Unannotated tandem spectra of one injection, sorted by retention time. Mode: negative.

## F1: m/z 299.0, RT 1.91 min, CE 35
+++ (>40%): [299.2]
++ (10-40%): [196.3	238.1]
+ (<10%): [192.2]

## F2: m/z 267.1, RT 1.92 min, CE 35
+++ (>40%): [116.3	178.5	199.2	216.2	222.5	226.4	246.3]
++ (10-40%): [130.3	138.4	160.6	162.4	164.3	182.5	184.4	186.3	198.1	202.4	203.0	204.4]
+ (<10%): [205.9]

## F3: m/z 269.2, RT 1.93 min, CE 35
+++ (>40%): [180.4	206.5]
++ (10-40%): [164.3	190.3	222.8	224.4	248.3	269.5]
+ (<10%): [134.4	182.2	194.4	228.3	240.6]

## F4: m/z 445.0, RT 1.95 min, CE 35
+++ (>40%): [300.3	320.3	338.5	342.5	384.4	404.4	424.3]
++ (10-40%): [248.3	276.4	280.4	298.3	302.5	308.2	310.5	318.4	324.4	336.4	340.4	344.5	346.1	356.4	358.4	360.3	364.4	373.6	376.5	380.4	426.5]

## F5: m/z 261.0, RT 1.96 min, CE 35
+++ (>40%): [214.5]
++ (10-40%): [216.4	232.4]
+ (<10%): [148.2	154.4	176.4	200.3	213.5	220.8	240.3]

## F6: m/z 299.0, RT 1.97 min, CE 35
+++ (>40%): [196.4	238.4	299.4]
++ (10-40%): [154.3	164.3	166.4	192.3	194.3	214.3	218.4	232.6	234.4	250.6	252.5	258.1	258.6	270.4	278.3]
+ (<10%): [144.2	150.0	210.3	230.9	236.3	241.0	262.8]

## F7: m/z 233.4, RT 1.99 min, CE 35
+++ (>40%): [186.4	233.3]
++ (10-40%): [192.1	204.5	214.4	214.9	215.5]
+ (<10%): [116.0	128.2	166.5	169.1	170.6	172.1	173.0	174.2	185.4	189.1	212.3	213.1]

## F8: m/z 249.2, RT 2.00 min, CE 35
+++ (>40%): [228.3]
++ (10-40%): [160.4	162.5	182.5	184.1	185.1	204.7	208.4	220.7]
+ (<10%): [201.9]

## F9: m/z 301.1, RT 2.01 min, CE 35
+++ (>40%): [196.2	240.4	260.3	280.5]
++ (10-40%): [126.5	166.2	170.4	176.4	180.3	182.3	192.1	198.3	210.6	216.9	232.5	236.4	254.5	255.2	262.3	282.5]
+ (<10%): [132.0	165.1	216.2	242.3]

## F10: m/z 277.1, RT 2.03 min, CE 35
+++ (>40%): [192.3]
++ (10-40%): [212.7	232.4	256.3]
+ (<10%): [132.4	144.5	152.1	162.8	164.2	180.4	188.3	193.0	204.6	212.3	216.4	228.5	236.1	258.1	277.1]

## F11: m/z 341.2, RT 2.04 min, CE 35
+++ (>40%): [167.3	216.3	280.4	300.4	320.5]
++ (10-40%): [164.2	168.0	171.6	188.3	214.4	236.4	238.3	254.5	260.3	278.7	294.4	322.4]
+ (<10%): [166.2	178.5	272.2	302.2]

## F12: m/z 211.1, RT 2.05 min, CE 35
+++ (>40%): [155.3	156.5	166.5	172.3	192.2]
++ (10-40%): [126.4	136.3	144.3	170.3	174.3	182.4	190.3	211.4]
+ (<10%): [122.4	140.3	146.5	171.0]

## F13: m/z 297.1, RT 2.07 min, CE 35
+++ (>40%): [195.1	256.5	276.4]
++ (10-40%): [112.2	122.2	126.4	166.4	168.5	172.0	188.4	192.6	208.9	210.3	212.2	216.4	220.3	224.2	228.2	232.2	233.0	234.1	236.4	248.5	278.3]
+ (<10%): [128.1	200.3	218.1	252.5]

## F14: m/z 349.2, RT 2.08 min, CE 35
+++ (>40%): [198.3	308.4	328.4]
++ (10-40%): [134.1	168.3	174.2	180.5	184.3	207.9	208.5	216.3	226.5	229.9	242.4	260.5	264.3	268.7	284.4	286.3	300.2	304.7	320.3	330.3]
+ (<10%): [162.4	224.8	280.4	302.4	303.1]

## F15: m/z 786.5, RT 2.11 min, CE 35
+++ (>40%): [340.5	416.7	432.4	434.3	492.5	502.4	600.7	786.7]
++ (10-40%): [314.2	318.0	351.7	382.4	390.4	400.3	402.4	482.3	506.3	512.3	523.5	562.5	564.7	586.0	602.4	608.8	635.9	642.5	699.2	746.5]

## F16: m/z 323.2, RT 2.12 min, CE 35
+++ (>40%): [218.4	282.3	302.4]
++ (10-40%): [149.2	178.3	192.3	198.3	214.4	216.3	234.5	236.4	238.3	242.3	254.3	258.3	262.4	276.3	304.4]
+ (<10%): [151.8	190.5	210.4	220.1	256.3	263.7	278.3]

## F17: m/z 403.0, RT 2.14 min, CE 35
+++ (>40%): [292.3	298.3	314.4	322.3	342.4	362.5	382.4]
++ (10-40%): [208.3	214.3	230.4	238.3	254.5	256.4	258.3	278.2	302.4	304.4	316.6	318.4	334.4	336.5	338.4	354.4	358.4	384.6]
+ (<10%): [194.9	330.3	374.3]

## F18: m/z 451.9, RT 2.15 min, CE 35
+++ (>40%): [199.7	214.6	278.4	307.5	352.2	431.4]
++ (10-40%): [135.7	163.7	171.8	213.4	234.2	264.5	267.4	311.4	323.3	327.3	331.7	347.6	351.5	361.6	371.6	383.4	387.7	391.4	411.4	413.5	415.3	433.4]

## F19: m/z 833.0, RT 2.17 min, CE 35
+++ (>40%): [298.4	316.3	360.2	387.6	392.5	422.5	432.6	464.6	486.4	500.5	548.5	588.6	608.5	648.7	692.6	712.7	749.3	772.6	832.8]
++ (10-40%): [328.5	330.1	372.3	454.5	470.5	532.4	600.6	795.0	814.7]

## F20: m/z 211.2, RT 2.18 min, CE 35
+++ (>40%): [154.2	165.3	166.4	170.5	172.3	190.1	192.3]
++ (10-40%): [138.3	142.1	150.2	155.4	170.0	173.1]
+ (<10%): [156.2]

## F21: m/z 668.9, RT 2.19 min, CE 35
+++ (>40%): [668.7]
++ (10-40%): [334.5	352.2	362.4	384.5	417.2	420.5	426.4	432.4	456.4	460.4	464.4	484.4	504.6	524.3	540.8	548.7	588.5]
+ (<10%): [292.6	314.5	318.7	396.4	404.4	434.4	438.5	450.7	510.4	586.6]

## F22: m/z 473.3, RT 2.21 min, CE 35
+++ (>40%): [456.6]

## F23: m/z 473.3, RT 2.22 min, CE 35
+++ (>40%): [204.5	456.7	457.7]
++ (10-40%): [266.5	442.7]

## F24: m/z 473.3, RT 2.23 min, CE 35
+++ (>40%): [456.7]

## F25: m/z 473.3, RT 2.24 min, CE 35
+++ (>40%): [204.6	456.7	457.8]
++ (10-40%): [442.7]
+ (<10%): [266.3]

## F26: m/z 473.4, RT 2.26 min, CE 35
+++ (>40%): [204.5	266.7	456.7]
++ (10-40%): [442.5]
+ (<10%): [400.7]

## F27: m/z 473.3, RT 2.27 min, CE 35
+++ (>40%): [266.6]

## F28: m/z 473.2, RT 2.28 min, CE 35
+++ (>40%): [456.7]
++ (10-40%): [266.5	442.7]
+ (<10%): [457.8	458.3]

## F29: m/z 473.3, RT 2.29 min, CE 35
+++ (>40%): [266.6]

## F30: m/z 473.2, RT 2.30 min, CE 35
+++ (>40%): [266.5	456.7]
++ (10-40%): [204.3	442.7]
+ (<10%): [204.8]

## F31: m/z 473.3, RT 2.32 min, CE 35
+++ (>40%): [266.5]

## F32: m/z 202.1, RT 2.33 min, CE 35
+++ (>40%): [164.2]
++ (10-40%): [166.1]

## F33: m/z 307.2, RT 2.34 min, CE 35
+++ (>40%): [132.1	182.4	214.4	216.2	246.4	260.3	262.1	266.4]
++ (10-40%): [138.2	148.2	152.5	172.5	174.4	192.4	198.7	202.4	218.6	220.4	222.3	242.1	242.6	267.8	286.4]
+ (<10%): [100.1	194.0	286.8]

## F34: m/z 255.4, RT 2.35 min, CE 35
+++ (>40%): [219.2]
++ (10-40%): [201.2]
+ (<10%): [255.2]

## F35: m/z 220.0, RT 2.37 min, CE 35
+++ (>40%): [201.2]
+ (<10%): [166.2]

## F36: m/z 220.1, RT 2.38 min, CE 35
+++ (>40%): [201.2]

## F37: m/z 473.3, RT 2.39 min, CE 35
+++ (>40%): [266.5]
++ (10-40%): [328.2]

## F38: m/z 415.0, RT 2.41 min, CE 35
+++ (>40%): [310.4	334.4	354.4	374.5	394.5]
++ (10-40%): [108.5	182.0	198.6	216.4	241.4	242.0	246.3	250.3	254.4	290.4	292.3	300.5	306.4	318.4	324.9	326.3	328.1	330.4	346.5	350.4	366.5	370.5	376.5]

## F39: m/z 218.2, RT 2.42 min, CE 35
+++ (>40%): [171.5]
++ (10-40%): [155.4]

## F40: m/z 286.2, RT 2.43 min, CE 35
+++ (>40%): [112.2]

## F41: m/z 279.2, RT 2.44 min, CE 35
+++ (>40%): [238.3	261.1]
++ (10-40%): [116.3	126.2	146.4	174.5	176.3	182.5	192.6	218.4	230.5	243.2	250.3	258.3]
+ (<10%): [130.2	148.8	166.5	191.9	194.2	210.8	234.6	243.8]

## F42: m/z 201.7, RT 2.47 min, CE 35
+++ (>40%): [164.2	166.3]
+ (<10%): [165.3]

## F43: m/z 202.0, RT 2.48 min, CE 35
+++ (>40%): [164.2]
++ (10-40%): [166.3]
+ (<10%): [157.4	166.9]

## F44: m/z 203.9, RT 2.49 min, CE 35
+++ (>40%): [166.3]
++ (10-40%): [143.7	155.6	166.8	168.1]
+ (<10%): [129.4	143.0	157.3]

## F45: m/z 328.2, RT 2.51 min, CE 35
+++ (>40%): [112.3]
++ (10-40%): [307.4]
+ (<10%): [154.0	181.9	265.6	267.2	309.7]

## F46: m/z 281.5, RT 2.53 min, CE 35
+++ (>40%): [160.1	263.2	281.3]
++ (10-40%): [217.4	220.5	236.5	237.3	241.6	261.3]
+ (<10%): [161.6	162.1	162.6	171.5	180.4	181.1	185.3	196.3	200.2	201.6	202.1	234.2	234.9	235.4	243.2	245.1	246.6	260.4]

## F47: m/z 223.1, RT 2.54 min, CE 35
+++ (>40%): [158.4	182.3	202.5	204.2	223.4]
++ (10-40%): [116.2	138.1	140.0	144.7	154.3	176.2	178.3	186.4]
+ (<10%): [130.3	150.5	162.1	172.6	194.4	203.5]

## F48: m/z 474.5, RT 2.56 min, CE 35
+++ (>40%): [174.1	266.4	267.3	330.3	350.4	394.4	434.4	454.4	456.5]
++ (10-40%): [260.2	268.2	374.2	414.2]

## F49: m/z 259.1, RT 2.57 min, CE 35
+++ (>40%): [174.3	222.3	238.3	259.1]
++ (10-40%): [154.3	168.5	170.0	190.6	192.5	196.3	198.5	198.9	214.2	220.2	220.8	223.0]
+ (<10%): [110.4	146.2	193.0	194.2	202.1	204.3	204.8	212.2	218.2	218.7	221.2	240.5]

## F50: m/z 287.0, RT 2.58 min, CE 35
+++ (>40%): [132.5	232.4]
++ (10-40%): [112.3	116.2	161.2	178.3	182.5	202.3	240.6	242.5	246.5	266.5]
+ (<10%): [113.0	133.4	144.3	154.4	174.3	222.1	226.3]

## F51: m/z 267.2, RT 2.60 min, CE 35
+++ (>40%): [162.4	182.4	198.5	216.3	226.5	246.3	267.4]
++ (10-40%): [116.3	118.3	152.2	164.5	168.0	178.4	202.3	203.2	204.4	206.2	208.7	218.6	220.8	222.3	223.3	238.2	248.5]
+ (<10%): [171.1	179.2	247.8]

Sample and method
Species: Mus musculus
Instrument: ABI Sciex 5500 QTrap
Preparation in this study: Lens homogenized in PBS, chloroform/methanol extraction with NaCl phase separation, dried organic phase reconstituted in chloroform/methanol; reversed-phase C18 LC, negative mode on ABI Sciex 5500 QTrap (EMS with IDA, precursor scans).
Study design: Lipidomics of mouse embryonic lenses at E18.5 comparing Gpx4 knockout with wild type to test how GPX4 loss affects phospholipids and oxidized phospholipids. Four pooled lens samples per genotype were each acquired with three scan types.
Method: EMS with IDA, negative mode, C18
Time: embryonic day 18.5
Genotype: Gpx4 knockout
Material: embryonic eye lens
Dataset: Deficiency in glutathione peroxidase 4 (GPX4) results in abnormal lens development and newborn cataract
